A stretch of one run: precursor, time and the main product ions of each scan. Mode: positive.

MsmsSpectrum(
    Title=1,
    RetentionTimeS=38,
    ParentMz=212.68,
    ions={
    165.8567: 100,
    195.0538: 35,
    206.0934: 4
}
)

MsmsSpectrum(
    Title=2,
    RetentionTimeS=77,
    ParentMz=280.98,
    ions={
    141.0033: 3,
    177.9731: 3,
    193.9678: 100,
    232.1000: 2,
    232.8086: 12,
    234.1042: 58,
    237.0454: 3,
    277.9506: 2
}
)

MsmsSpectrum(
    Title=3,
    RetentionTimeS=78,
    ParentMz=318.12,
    ions={
    160.8699: 4,
    170.8882: 8,
    184.9747: 17,
    194.1055: 5,
    198.8824: 62,
    212.8776: 100,
    225.1522: 3,
    228.9338: 9,
    259.2050: 3,
    299.9076: 91,
    300.8061: 3,
    313.9468: 3,
    314.6636: 4
}
)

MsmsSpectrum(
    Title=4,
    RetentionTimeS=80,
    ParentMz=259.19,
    ions={
    112.0305: 100,
    130.0284: 5,
    171.1714: 3,
    172.0394: 4,
    189.0121: 10,
    199.9387: 19,
    241.0467: 11
}
)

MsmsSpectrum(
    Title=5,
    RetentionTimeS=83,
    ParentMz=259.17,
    ions={
    94.1014: 3,
    112.0204: 100,
    129.9823: 2,
    171.1084: 3,
    172.0228: 3,
    188.9879: 9,
    199.8740: 18,
    241.0078: 12
}
)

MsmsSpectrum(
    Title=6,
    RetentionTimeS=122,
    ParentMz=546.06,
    ions={
    319.9726: 10,
    354.8479: 8,
    364.9319: 9,
    371.9534: 19,
    382.9891: 44,
    386.9668: 13,
    388.9821: 76,
    414.9697: 100,
    417.0537: 11,
    433.1342: 41,
    487.2333: 12,
    500.3489: 8,
    518.0205: 60,
    527.4751: 7
}
)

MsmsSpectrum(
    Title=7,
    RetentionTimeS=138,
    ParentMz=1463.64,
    ions={
    1075.3735: 44,
    1329.8359: 39,
    1330.4839: 70,
    1344.0303: 47,
    1381.4082: 40,
    1383.4290: 44,
    1386.1323: 60,
    1398.1846: 32,
    1398.9487: 37,
    1408.4321: 36,
    1411.5068: 51,
    1412.1467: 64,
    1414.1934: 100,
    1415.3521: 74
}
)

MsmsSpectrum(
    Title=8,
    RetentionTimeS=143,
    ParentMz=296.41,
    ions={
    188.5468: 100,
    273.3136: 87
}
)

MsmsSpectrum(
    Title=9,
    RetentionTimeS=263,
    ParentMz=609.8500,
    ions={
    269.0835: 10,
    292.0378: 5,
    320.8369: 2,
    354.8746: 100,
    356.1963: 5,
    370.2821: 3,
    372.4509: 4,
    414.7964: 3,
    458.1254: 7
}
)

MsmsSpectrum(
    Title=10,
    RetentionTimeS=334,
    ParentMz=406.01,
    ions={
    149.1500: 13,
    211.1521: 4,
    221.8837: 5,
    223.1783: 18,
    224.1000: 11,
    254.0165: 25,
    260.1976: 15,
    275.1409: 6,
    305.7296: 17,
    307.0641: 5,
    356.0982: 100,
    373.9420: 22,
    388.3597: 17
}
)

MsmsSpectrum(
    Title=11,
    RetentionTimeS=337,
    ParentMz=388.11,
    ions={
    215.9535: 8,
    220.0107: 12,
    227.9853: 6,
    234.0500: 14,
    256.2230: 6,
    275.8589: 8,
    286.2203: 12,
    288.1378: 9,
    303.7245: 6,
    338.0443: 52,
    339.1845: 9,
    356.0828: 100,
    357.2041: 18,
    370.0428: 29
}
)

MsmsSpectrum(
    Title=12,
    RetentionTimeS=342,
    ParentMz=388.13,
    ions={
    173.1011: 5,
    219.9508: 4,
    230.1444: 4,
    234.0361: 5,
    247.8456: 5,
    274.9103: 6,
    285.9871: 11,
    288.1389: 11,
    304.1879: 4,
    338.1007: 53,
    339.0294: 5,
    356.1207: 100,
    357.1235: 22,
    370.0971: 15
}
)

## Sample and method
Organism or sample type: Moorea producens
Acquired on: TEMPUS TOF
Sample: material: cyanobacterial crude extract; strain: 3L; extract: dichloromethane:methanol 2:1
Study: Comparative genomics - PNAS - Moorea
Repository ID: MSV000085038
